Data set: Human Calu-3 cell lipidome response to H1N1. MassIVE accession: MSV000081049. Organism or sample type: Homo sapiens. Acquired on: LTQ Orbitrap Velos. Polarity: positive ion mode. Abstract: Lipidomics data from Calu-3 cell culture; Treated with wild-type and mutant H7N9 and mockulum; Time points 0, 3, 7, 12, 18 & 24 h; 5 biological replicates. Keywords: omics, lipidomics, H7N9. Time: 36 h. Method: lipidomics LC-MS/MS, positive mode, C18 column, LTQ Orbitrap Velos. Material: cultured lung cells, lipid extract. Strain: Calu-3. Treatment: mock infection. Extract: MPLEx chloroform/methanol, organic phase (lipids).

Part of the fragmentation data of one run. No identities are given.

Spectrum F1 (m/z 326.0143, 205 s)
(160.9013, 6), (162.0500, 7), (168.9635, 13), (184.9375, 82), (206.0548, 8), (206.9193, 4), (214.0060, 5), (228.0369, 27), (244.0109, 100), (266.9406, 5), (326.0156, 3)

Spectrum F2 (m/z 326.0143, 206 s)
(160.9376, 5), (176.8597, 7), (184.9120, 5), (205.9768, 4), (228.0282, 3), (244.0146, 36), (266.9454, 100), (269.9825, 3), (281.8878, 4), (308.0683, 5)

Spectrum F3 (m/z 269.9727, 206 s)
(94.9297, 11), (104.9924, 68), (105.9957, 27), (121.8780, 4), (128.9538, 5), (164.1641, 4), (175.9696, 37), (176.0667, 5), (182.1472, 5), (187.9705, 9), (200.1033, 14), (229.9797, 27), (251.1478, 4), (269.9722, 100)

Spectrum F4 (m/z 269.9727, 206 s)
(133.9728, 5), (176.0046, 3), (186.9838, 50), (187.9837, 100), (196.0278, 4), (200.0765, 15), (209.9699, 7), (226.1021, 9), (251.1323, 5), (252.2447, 6), (253.0720, 12), (255.8870, 10)

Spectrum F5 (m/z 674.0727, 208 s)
(162.9927, 12), (192.9667, 8), (219.9776, 12), (222.9356, 22), (235.9852, 6), (245.0591, 5), (249.0168, 12), (251.0326, 9), (266.9907, 6), (277.0119, 100), (279.0276, 17), (295.0225, 12), (305.9731, 10), (322.9857, 11), (323.0192, 92), (324.0073, 10), (369.0051, 27), (370.0123, 5)

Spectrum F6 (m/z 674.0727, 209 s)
(322.9131, 11), (324.0288, 4), (324.9654, 3), (368.3282, 6), (368.9948, 100), (370.0027, 4), (470.9884, 3), (544.0551, 10), (545.1541, 9), (562.0465, 10), (655.2070, 7), (656.2437, 5)

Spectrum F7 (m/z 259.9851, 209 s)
(144.0646, 21), (171.1770, 26), (200.8445, 100), (242.1686, 10)

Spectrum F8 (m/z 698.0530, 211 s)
(125.0685, 15), (137.9984, 9), (188.9881, 10), (202.9261, 10), (232.9601, 17), (244.9175, 25), (246.9155, 100), (257.9672, 10), (259.0173, 19), (259.9652, 27), (267.0409, 15), (272.0254, 9), (284.0676, 20), (303.0082, 10), (347.0010, 11), (347.9870, 14), (390.9873, 12), (392.9850, 62)

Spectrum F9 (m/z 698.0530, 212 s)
(284.0820, 3), (390.9984, 30), (391.9915, 21), (392.9716, 100), (424.9570, 5), (569.0309, 4), (611.0618, 4), (623.0485, 4), (680.1060, 6)

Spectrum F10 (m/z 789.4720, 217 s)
(330.2000, 10), (361.2523, 34), (429.2527, 24), (443.2563, 19), (476.2772, 19), (494.3434, 13), (512.3157, 18), (514.3697, 26), (524.3495, 16), (526.3867, 11), (542.2904, 68), (577.3325, 50), (615.4324, 12), (625.3775, 63), (643.4036, 81), (661.4589, 14), (753.5416, 10), (771.5288, 100)

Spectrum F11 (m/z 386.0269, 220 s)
(97.0835, 16), (144.9972, 12), (173.9795, 35), (187.1149, 12), (196.9324, 26), (231.2712, 11), (233.0005, 17), (250.0475, 29), (254.1346, 16), (270.2242, 37), (273.0695, 11), (326.8816, 49), (340.0141, 15), (342.0176, 13), (367.3718, 100), (368.1726, 18), (368.9698, 13), (372.1064, 14)

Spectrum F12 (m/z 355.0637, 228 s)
(260.9674, 100), (267.0099, 12)

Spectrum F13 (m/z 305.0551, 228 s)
(148.9944, 3), (179.0120, 11), (193.0742, 3), (195.0090, 35), (227.0848, 3), (272.9639, 100), (287.1157, 4)

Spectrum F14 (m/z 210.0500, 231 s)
(106.1261, 4), (136.0728, 14), (139.1813, 14), (140.1605, 30), (146.0253, 8), (148.9465, 14), (149.9944, 38), (152.1119, 8), (152.8681, 6), (162.1747, 10), (164.1844, 15), (164.8498, 19), (168.1476, 17), (175.0325, 7), (178.1264, 33), (192.1571, 100), (193.0781, 43)

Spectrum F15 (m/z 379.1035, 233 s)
(111.1161, 7), (128.9536, 29), (160.9012, 24), (176.0658, 7), (191.0409, 10), (191.0769, 8), (192.0393, 15), (195.0403, 9), (198.9730, 10), (204.0065, 36), (214.0057, 100), (226.0242, 38), (229.2540, 6), (238.0268, 30), (267.1561, 9), (321.0492, 16), (335.1745, 21), (335.2376, 8)

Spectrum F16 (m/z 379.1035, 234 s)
(203.9779, 10), (214.0297, 100), (226.0576, 77), (238.0364, 11), (250.0124, 16), (267.0843, 11), (287.2421, 21), (290.9716, 20), (297.0528, 15), (316.2343, 10), (319.0602, 17), (319.7411, 19), (320.9789, 34), (334.9872, 42), (336.6780, 13), (347.2494, 10), (361.1743, 73), (369.8829, 12)

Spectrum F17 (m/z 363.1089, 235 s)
(125.9316, 4), (128.9532, 4), (144.9272, 43), (149.0229, 21), (165.0444, 17), (171.9929, 4), (173.0003, 5), (176.0658, 22), (191.0350, 6), (195.0434, 5), (208.0261, 5), (210.0497, 84), (214.0059, 7), (215.9656, 4), (217.9980, 100), (250.8913, 5), (276.0275, 10), (305.0528, 5)

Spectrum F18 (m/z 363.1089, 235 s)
(148.9199, 19), (209.9780, 42), (214.0415, 6), (217.0044, 13), (230.0173, 9), (236.0360, 7), (247.0208, 100), (265.1281, 18), (275.1082, 49), (276.0442, 72), (281.0953, 7), (301.1131, 7), (302.9680, 7), (305.0362, 61), (319.1399, 86), (331.2162, 14), (345.2332, 48), (346.1924, 14)

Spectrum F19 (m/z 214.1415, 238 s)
(113.8566, 7), (120.0908, 6), (123.9823, 4), (129.0002, 4), (140.1174, 7), (143.1811, 4), (158.0442, 83), (161.0158, 7), (168.0784, 5), (170.0479, 4), (178.1786, 6), (179.0779, 14), (182.0822, 11), (187.0185, 7), (196.0854, 100), (197.1418, 90), (198.0471, 18)

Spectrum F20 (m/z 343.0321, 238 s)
(128.0116, 47), (191.0670, 14), (196.8865, 21), (213.1653, 28), (242.2256, 12), (243.1196, 15), (253.0568, 12), (254.2048, 14), (255.2722, 14), (283.0868, 26), (287.1681, 11), (296.1788, 79), (297.0633, 58), (311.1834, 10), (312.9720, 12), (324.2489, 11), (325.1228, 100), (326.1573, 17)

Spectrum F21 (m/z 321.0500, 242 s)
(165.0270, 4), (194.9925, 100), (233.1118, 6), (289.0858, 3), (303.2049, 8)

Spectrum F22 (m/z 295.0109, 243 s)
(143.0744, 5), (161.2056, 6), (175.1361, 8), (179.2059, 3), (207.1933, 14), (209.1696, 3), (211.1543, 4), (219.0779, 7), (221.1444, 13), (224.0988, 5), (225.0792, 9), (235.1432, 6), (239.1363, 10), (249.1747, 4), (252.1274, 4), (259.1371, 9), (263.2528, 13), (277.1489, 100)

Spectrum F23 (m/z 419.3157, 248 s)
(85.0735, 9), (127.0576, 78), (148.9731, 13), (169.1495, 25), (245.9430, 6), (274.2925, 11), (275.1019, 100), (293.1231, 51), (297.1303, 5), (299.1494, 77), (321.0576, 66), (359.0972, 6), (359.9305, 77), (373.4247, 13), (375.2521, 10), (383.1698, 8), (401.2370, 44), (402.2448, 13)

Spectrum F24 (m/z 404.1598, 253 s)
(186.1783, 50), (204.1602, 95), (213.1015, 26), (219.1125, 12), (230.0001, 81), (289.0749, 9), (305.1291, 31), (319.3694, 16), (351.2220, 19), (360.0185, 39), (362.2410, 10), (363.0458, 10), (368.3392, 20), (369.3315, 18), (372.0254, 10), (385.1210, 13), (386.2496, 100), (387.2035, 79)

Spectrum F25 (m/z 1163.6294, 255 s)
(494.4896, 17), (569.4056, 21), (708.5051, 24), (781.5737, 31), (782.4919, 19), (799.6173, 45), (816.5009, 18), (901.5620, 26), (918.4658, 23), (928.6167, 33), (929.5255, 41), (946.5803, 60), (999.6346, 21), (1000.6265, 47), (1017.6403, 92), (1035.6993, 21), (1145.7750, 100), (1146.8605, 34)

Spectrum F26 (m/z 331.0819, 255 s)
(98.9841, 100), (108.0443, 19), (128.9537, 12), (182.1059, 8), (184.9805, 8), (185.1278, 23), (189.1725, 7), (191.0391, 11), (191.0775, 10), (194.0422, 11), (197.7881, 7), (210.1843, 34), (211.0682, 27), (211.1049, 37), (219.0818, 43), (287.1227, 15), (307.9876, 17), (314.1773, 9)

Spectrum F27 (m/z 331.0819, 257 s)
(166.9558, 11), (176.9642, 9), (185.0651, 23), (190.9792, 8), (199.0811, 13), (210.1092, 20), (210.9865, 100), (219.0354, 30), (253.0959, 100), (255.0267, 41), (271.1319, 24), (273.0310, 10), (274.1593, 9), (275.0139, 20), (287.1516, 17), (299.2841, 14), (313.1414, 55), (314.1702, 19)

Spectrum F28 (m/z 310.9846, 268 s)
(100.0759, 15), (126.0388, 6), (128.9533, 13), (130.0852, 5), (146.9254, 10), (164.9205, 100), (170.0840, 5), (172.0343, 7), (191.0404, 25), (220.0107, 5), (229.0397, 7), (242.9436, 6), (252.2057, 10), (267.2063, 47), (276.9034, 6)

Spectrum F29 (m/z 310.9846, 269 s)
(149.0520, 8), (164.9095, 19), (181.1159, 13), (191.1678, 9), (203.1948, 8), (233.2892, 9), (240.1394, 14), (251.0995, 30), (252.0946, 11), (253.1540, 43), (265.3313, 10), (267.1965, 20), (275.2306, 9), (279.2296, 15), (283.1231, 8), (292.1566, 17), (293.1644, 100), (294.2562, 25)

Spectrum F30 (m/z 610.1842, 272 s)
(149.0445, 16), (167.0553, 3), (221.0840, 31), (239.0947, 11), (281.0504, 14), (285.0092, 25), (299.0612, 18), (344.9758, 5), (355.0694, 100), (400.9840, 10), (415.0363, 10), (418.9938, 7)
